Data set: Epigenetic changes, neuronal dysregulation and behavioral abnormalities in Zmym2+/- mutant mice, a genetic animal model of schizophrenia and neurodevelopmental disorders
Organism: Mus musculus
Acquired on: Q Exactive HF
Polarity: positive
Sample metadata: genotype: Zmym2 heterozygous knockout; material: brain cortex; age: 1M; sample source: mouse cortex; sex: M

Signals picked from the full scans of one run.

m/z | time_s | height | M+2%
118.087 | 818 | 8.9e5 | -
125.987 | 819 | 9.7e5 | -
123.056 | 820 | 3.0e5 | -
125.987 | 820 | 1.0e6 | -
182.985 | 820 | 6.5e5 | -
74.097 | 821 | 1.1e6 | -
141.959 | 821 | 5.5e5 | -
100.076 | 821 | 2.0e6 | -
74.097 | 822 | 1.1e6 | -
216.086 | 822 | 6.2e5 | -
141.001 | 822 | 3.0e5 | -
123.056 | 822 | 2.8e5 | -
74.097 | 823 | 1.1e6 | -
141.959 | 823 | 5.7e5 | -
100.076 | 824 | 2.1e6 | -
123.056 | 824 | 2.8e5 | -
141.001 | 824 | 3.0e5 | -
74.097 | 824 | 1.1e6 | -
124.087 | 824 | 5.2e5 | -
118.065 | 825 | 3.1e5 | -
125.987 | 825 | 1.0e6 | -
214.093 | 825 | 2.9e5 | -
100.076 | 825 | 2.1e6 | -
196.170 | 825 | 1.0e6 | -
118.087 | 825 | 8.9e5 | -
182.985 | 826 | 6.6e5 | -
74.097 | 827 | 1.1e6 | -
114.067 | 827 | 9.5e5 | -
123.056 | 827 | 2.8e5 | -
100.076 | 827 | 2.2e6 | -
141.959 | 827 | 5.9e5 | -
198.186 | 828 | 1.7e6 | -
118.065 | 828 | 3.0e5 | -
125.987 | 828 | 1.0e6 | -
182.985 | 828 | 6.7e5 | -
196.170 | 829 | 1.0e6 | -
74.097 | 829 | 9.9e5 | -
124.087 | 829 | 4.6e5 | -
125.987 | 829 | 9.8e5 | -
141.001 | 830 | 3.0e5 | -
100.076 | 832 | 2.1e6 | -
125.987 | 832 | 9.7e5 | -
182.985 | 832 | 6.9e5 | -
198.186 | 833 | 1.7e6 | -
196.170 | 833 | 9.7e5 | -
247.167 | 833 | 5.8e5 | -
141.001 | 833 | 3.1e5 | -
114.067 | 833 | 7.6e5 | -
100.076 | 834 | 2.2e6 | -
196.170 | 834 | 1.0e6 | -
123.056 | 834 | 2.9e5 | -
198.186 | 835 | 1.8e6 | -
182.985 | 835 | 7.0e5 | -
124.087 | 835 | 5.0e5 | -
141.001 | 835 | 3.1e5 | -
118.065 | 835 | 3.0e5 | -
118.087 | 835 | 8.6e5 | -
84.960 | 835 | 2.9e5 | -
114.067 | 835 | 9.4e5 | -
216.086 | 835 | 6.6e5 | -
182.985 | 835 | 7.0e5 | -
100.076 | 836 | 2.1e6 | -
74.097 | 836 | 1.1e6 | -
141.001 | 836 | 3.0e5 | -
141.959 | 837 | 6.2e5 | -
100.076 | 838 | 2.2e6 | -
231.116 | 838 | 7.2e5 | -
216.086 | 838 | 6.2e5 | -
125.987 | 839 | 1.0e6 | -
146.165 | 839 | 3.1e6 | -
100.076 | 839 | 2.1e6 | -
74.097 | 839 | 1.1e6 | -
118.087 | 839 | 8.2e5 | -
141.959 | 839 | 6.4e5 | -
124.087 | 839 | 5.0e5 | -
216.086 | 840 | 6.3e5 | -
118.065 | 840 | 3.1e5 | -
74.097 | 840 | 1.1e6 | -
100.076 | 842 | 2.1e6 | -
125.987 | 842 | 1.0e6 | -
182.985 | 842 | 7.7e5 | -
231.116 | 842 | 7.2e5 | -
146.165 | 843 | 3.0e6 | -
114.067 | 843 | 8.9e5 | -
247.167 | 843 | 6.5e5 | -
118.065 | 843 | 3.0e5 | -
198.186 | 844 | 1.8e6 | -
182.985 | 844 | 7.7e5 | -
158.027 | 844 | 6.5e5 | -
100.076 | 845 | 2.1e6 | -
125.987 | 845 | 1.0e6 | -
100.076 | 845 | 2.1e6 | -
182.985 | 846 | 7.8e5 | -
141.001 | 846 | 3.1e5 | -
196.170 | 846 | 1.0e6 | -
141.959 | 846 | 7.0e5 | -
216.086 | 846 | 6.4e5 | -
118.065 | 846 | 3.0e5 | -
100.076 | 847 | 2.2e6 | -
74.097 | 847 | 1.1e6 | -
141.959 | 847 | 7.3e5 | -
123.056 | 847 | 2.9e5 | -
196.170 | 848 | 1.0e6 | -
125.987 | 848 | 9.7e5 | -
124.087 | 849 | 5.2e5 | -
84.960 | 849 | 2.8e5 | -
100.076 | 850 | 2.0e6 | -
125.987 | 850 | 9.6e5 | -
141.001 | 850 | 2.8e5 | -
125.987 | 851 | 9.4e5 | -
146.165 | 853 | 2.9e6 | -
114.067 | 853 | 9.2e5 | -
118.087 | 853 | 8.6e5 | -
182.985 | 853 | 8.6e5 | -
196.170 | 853 | 9.8e5 | -
216.086 | 853 | 6.2e5 | -
199.189 | 853 | 2.6e5 | -
74.097 | 853 | 1.1e6 | -
196.170 | 854 | 9.8e5 | -
114.067 | 854 | 7.6e5 | -
114.067 | 855 | 8.8e5 | -
118.087 | 855 | 8.3e5 | -
146.165 | 856 | 2.4e6 | -
141.959 | 856 | 7.5e5 | -
141.001 | 856 | 3.0e5 | -
146.165 | 856 | 2.6e6 | -
124.087 | 856 | 4.8e5 | -
74.097 | 856 | 1.1e6 | -
141.001 | 857 | 3.0e5 | -
74.097 | 858 | 1.1e6 | -
125.987 | 858 | 1.0e6 | -
114.067 | 858 | 8.7e5 | -
124.087 | 858 | 4.6e5 | -
158.027 | 859 | 6.5e5 | -
100.076 | 859 | 2.1e6 | -
124.087 | 860 | 4.8e5 | -
146.165 | 860 | 2.5e6 | -
124.087 | 860 | 4.4e5 | -
182.985 | 861 | 8.5e5 | -
141.959 | 861 | 7.7e5 | -
184.074 | 861 | 5.1e5 | -
141.001 | 861 | 3.2e5 | -
74.097 | 862 | 1.1e6 | -
124.087 | 862 | 4.7e5 | -
118.065 | 862 | 3.2e5 | -
146.165 | 862 | 2.4e6 | -
100.076 | 862 | 2.1e6 | -
74.097 | 862 | 1.1e6 | -
198.186 | 862 | 1.7e6 | -
196.170 | 862 | 9.5e5 | -
74.097 | 863 | 1.2e6 | -
125.987 | 864 | 9.4e5 | -
146.165 | 864 | 2.4e6 | -
100.076 | 865 | 2.2e6 | -
114.067 | 865 | 1.0e6 | -
196.170 | 865 | 1.0e6 | -
125.987 | 865 | 1.0e6 | -
182.985 | 865 | 8.9e5 | -
247.167 | 865 | 6.2e5 | -
124.087 | 865 | 4.8e5 | -
74.097 | 865 | 1.1e6 | -
118.087 | 865 | 8.5e5 | -
123.056 | 865 | 2.9e5 | -
100.076 | 866 | 2.1e6 | -
231.116 | 866 | 7.5e5 | -
198.186 | 867 | 1.8e6 | -
125.987 | 867 | 9.4e5 | -
141.959 | 867 | 8.4e5 | -
216.086 | 867 | 6.9e5 | -
100.076 | 867 | 2.0e6 | -
100.076 | 868 | 2.0e6 | -
125.987 | 868 | 9.6e5 | -
100.076 | 869 | 2.1e6 | -
146.165 | 869 | 2.5e6 | -
196.170 | 870 | 9.8e5 | -
100.076 | 871 | 2.1e6 | -
100.076 | 871 | 2.0e6 | -
125.987 | 871 | 1.0e6 | -
74.097 | 871 | 1.1e6 | -
100.076 | 872 | 2.1e6 | -
141.959 | 872 | 8.8e5 | -
216.086 | 872 | 6.5e5 | -
167.013 | 872 | 5.2e5 | -
141.001 | 872 | 3.3e5 | -
182.985 | 872 | 9.6e5 | -
125.987 | 873 | 9.6e5 | -
123.056 | 873 | 2.9e5 | -
74.096 | 874 | 1.1e6 | -
124.087 | 874 | 4.7e5 | -
216.086 | 875 | 6.4e5 | -
146.165 | 875 | 2.3e6 | -
141.959 | 875 | 8.4e5 | -
124.087 | 875 | 4.9e5 | -
100.076 | 875 | 2.2e6 | -
125.987 | 875 | 1.0e6 | -
182.985 | 875 | 9.6e5 | -
74.097 | 877 | 1.0e6 | -
196.170 | 877 | 9.9e5 | -
141.959 | 877 | 8.6e5 | -
182.985 | 877 | 9.9e5 | -
118.087 | 877 | 8.0e5 | -
118.065 | 877 | 3.0e5 | -
216.086 | 877 | 6.2e5 | -
123.056 | 877 | 2.9e5 | -
123.056 | 878 | 2.8e5 | -
74.097 | 878 | 1.2e6 | -
141.959 | 879 | 8.8e5 | -
118.065 | 879 | 3.0e5 | -
182.985 | 880 | 1.0e6 | -
146.165 | 880 | 2.2e6 | -
114.067 | 880 | 1.0e6 | -
247.167 | 880 | 5.9e5 | -
141.001 | 880 | 3.2e5 | -
124.087 | 881 | 5.1e5 | -
100.076 | 881 | 2.1e6 | -
125.987 | 881 | 9.9e5 | -
182.985 | 881 | 9.8e5 | -
141.959 | 882 | 8.9e5 | -
216.086 | 882 | 6.3e5 | -
100.076 | 882 | 2.2e6 | -
118.065 | 882 | 3.1e5 | -
141.001 | 882 | 3.0e5 | -
100.076 | 883 | 2.1e6 | -
198.186 | 884 | 1.8e6 | -
231.116 | 884 | 7.5e5 | -
123.056 | 884 | 2.9e5 | -
182.985 | 884 | 1.1e6 | -
196.170 | 885 | 9.7e5 | -
182.985 | 885 | 9.9e5 | -
114.067 | 886 | 7.9e5 | -
182.985 | 886 | 1.0e6 | -
184.074 | 886 | 3.4e5 | -
118.087 | 887 | 8.2e5 | -
74.097 | 887 | 1.1e6 | -
125.987 | 887 | 9.8e5 | -
141.001 | 888 | 3.0e5 | -
118.087 | 888 | 8.2e5 | -
74.097 | 889 | 9.8e5 | -
146.165 | 889 | 2.1e6 | -
114.067 | 889 | 8.8e5 | -
124.087 | 889 | 4.9e5 | -
100.076 | 890 | 2.1e6 | -
125.987 | 890 | 1.0e6 | -
123.056 | 890 | 2.8e5 | -
141.001 | 890 | 3.0e5 | -
216.086 | 891 | 6.3e5 | -
196.170 | 891 | 1.0e6 | -
198.186 | 892 | 1.7e6 | -
123.056 | 892 | 2.7e5 | -
100.076 | 892 | 2.1e6 | -
74.097 | 893 | 1.1e6 | -
118.065 | 893 | 2.9e5 | -
125.987 | 893 | 9.7e5 | -
100.076 | 894 | 2.0e6 | -
141.959 | 894 | 9.7e5 | -
141.001 | 894 | 3.2e5 | -
123.056 | 894 | 2.8e5 | -
100.076 | 895 | 2.0e6 | -
146.165 | 896 | 1.9e6 | -
118.087 | 896 | 7.8e5 | -
100.076 | 896 | 2.1e6 | -
184.074 | 896 | 3.4e5 | -
74.097 | 898 | 1.1e6 | -
114.067 | 898 | 8.4e5 | -
100.076 | 898 | 2.1e6 | -
196.170 | 898 | 1.0e6 | -
124.087 | 898 | 5.0e5 | -
141.959 | 898 | 1.0e6 | -
216.086 | 898 | 6.6e5 | -
184.074 | 898 | 3.2e5 | -
141.001 | 898 | 3.1e5 | -
100.076 | 899 | 2.1e6 | -
146.165 | 899 | 1.9e6 | -
74.097 | 899 | 1.1e6 | -
247.167 | 899 | 6.0e5 | -
118.065 | 899 | 3.0e5 | -
74.097 | 900 | 1.1e6 | -
125.987 | 900 | 9.8e5 | -
146.165 | 901 | 1.9e6 | -
141.001 | 902 | 3.0e5 | -
74.097 | 902 | 1.1e6 | -
114.067 | 903 | 9.6e5 | -
124.087 | 903 | 4.6e5 | -
141.001 | 903 | 3.2e5 | -
123.056 | 904 | 2.8e5 | -
146.165 | 905 | 1.8e6 | -
124.087 | 905 | 4.9e5 | -
125.987 | 906 | 9.8e5 | -
118.065 | 907 | 3.2e5 | -
74.097 | 908 | 1.2e6 | -
100.076 | 908 | 2.2e6 | -
125.987 | 908 | 9.8e5 | -
141.001 | 908 | 3.0e5 | -
118.065 | 909 | 2.9e5 | -
124.087 | 911 | 5.2e5 | -
247.167 | 911 | 5.9e5 | -
100.076 | 911 | 2.2e6 | -
198.186 | 911 | 1.8e6 | 1
182.985 | 911 | 1.2e6 | -
125.987 | 911 | 9.9e5 | -
231.116 | 912 | 7.7e5 | -
216.086 | 912 | 6.1e5 | -
184.074 | 912 | 2.9e5 | -
74.097 | 912 | 1.2e6 | -
123.056 | 912 | 2.9e5 | -
118.065 | 913 | 2.9e5 | -
146.165 | 914 | 1.8e6 | -
114.067 | 914 | 1.1e6 | -
141.959 | 914 | 1.0e6 | -
100.076 | 914 | 2.1e6 | -
196.170 | 914 | 9.7e5 | -
141.959 | 915 | 9.9e5 | -
216.086 | 915 | 6.0e5 | -
182.985 | 915 | 1.2e6 | -
100.076 | 916 | 2.2e6 | -
184.074 | 916 | 2.9e5 | -
146.165 | 916 | 1.7e6 | -
182.985 | 916 | 1.2e6 | -
74.097 | 917 | 1.2e6 | -
231.116 | 918 | 7.4e5 | -
123.056 | 918 | 2.6e5 | -
118.066 | 918 | 2.6e5 | -
141.959 | 918 | 1.0e6 | -
216.086 | 918 | 6.4e5 | -
141.001 | 918 | 2.9e5 | -
100.076 | 919 | 2.2e6 | -
198.186 | 919 | 1.8e6 | -
196.170 | 919 | 1.0e6 | -
118.087 | 919 | 8.1e5 | -
124.087 | 919 | 4.8e5 | -
118.065 | 919 | 3.2e5 | -
184.074 | 919 | 2.9e5 | -
141.959 | 920 | 1.1e6 | -
184.074 | 920 | 2.6e5 | -
196.170 | 920 | 1.0e6 | -
125.987 | 920 | 9.3e5 | -
124.087 | 920 | 4.7e5 | -
182.985 | 920 | 1.2e6 | -
74.097 | 920 | 1.1e6 | -
123.056 | 920 | 2.7e5 | -
231.116 | 921 | 7.5e5 | -
141.001 | 921 | 3.2e5 | -
141.959 | 922 | 1.1e6 | -
123.056 | 922 | 2.8e5 | -
100.076 | 922 | 2.1e6 | -
118.065 | 922 | 2.9e5 | -
125.987 | 923 | 9.6e5 | -
216.086 | 925 | 7.0e5 | -
100.076 | 925 | 2.1e6 | -
141.001 | 925 | 3.2e5 | -
118.065 | 925 | 2.9e5 | -
100.076 | 926 | 2.1e6 | -
141.959 | 926 | 1.1e6 | -
118.087 | 926 | 8.1e5 | -
74.097 | 927 | 1.2e6 | -
216.086 | 927 | 6.2e5 | -
196.170 | 928 | 1.0e6 | -
141.959 | 928 | 1.1e6 | -
100.076 | 929 | 2.2e6 | -
114.067 | 929 | 8.7e5 | -
118.087 | 929 | 8.2e5 | -
124.087 | 929 | 5.0e5 | -
198.186 | 929 | 1.8e6 | -
184.074 | 929 | 2.6e5 | -
216.086 | 930 | 6.2e5 | -
100.076 | 930 | 2.1e6 | -
141.959 | 931 | 1.1e6 | -
198.186 | 931 | 1.8e6 | -
196.170 | 931 | 1.0e6 | -
125.987 | 931 | 9.9e5 | -
124.087 | 931 | 4.8e5 | -
216.086 | 931 | 6.4e5 | -
118.065 | 931 | 3.2e5 | -
231.116 | 932 | 7.2e5 | -
184.074 | 932 | 2.6e5 | -
100.076 | 932 | 2.2e6 | -
74.097 | 932 | 1.3e6 | -
123.056 | 932 | 2.8e5 | -
124.087 | 933 | 4.8e5 | -
74.097 | 933 | 1.2e6 | -
114.067 | 933 | 9.0e5 | -
216.086 | 934 | 6.5e5 | -
146.165 | 935 | 1.5e6 | -
196.170 | 935 | 1.0e6 | -
141.001 | 935 | 3.0e5 | -
125.987 | 935 | 9.8e5 | -
124.087 | 935 | 4.9e5 | -
100.076 | 935 | 2.1e6 | -
182.985 | 935 | 1.3e6 | -
146.165 | 936 | 1.4e6 | -
141.959 | 936 | 1.1e6 | -
125.987 | 936 | 9.9e5 | -
247.167 | 936 | 5.8e5 | -
118.065 | 936 | 2.9e5 | -
216.086 | 936 | 5.9e5 | -
146.165 | 938 | 1.4e6 | -
182.985 | 938 | 1.3e6 | -
118.087 | 938 | 8.1e5 | -
100.076 | 938 | 2.1e6 | -
118.065 | 938 | 2.9e5 | -
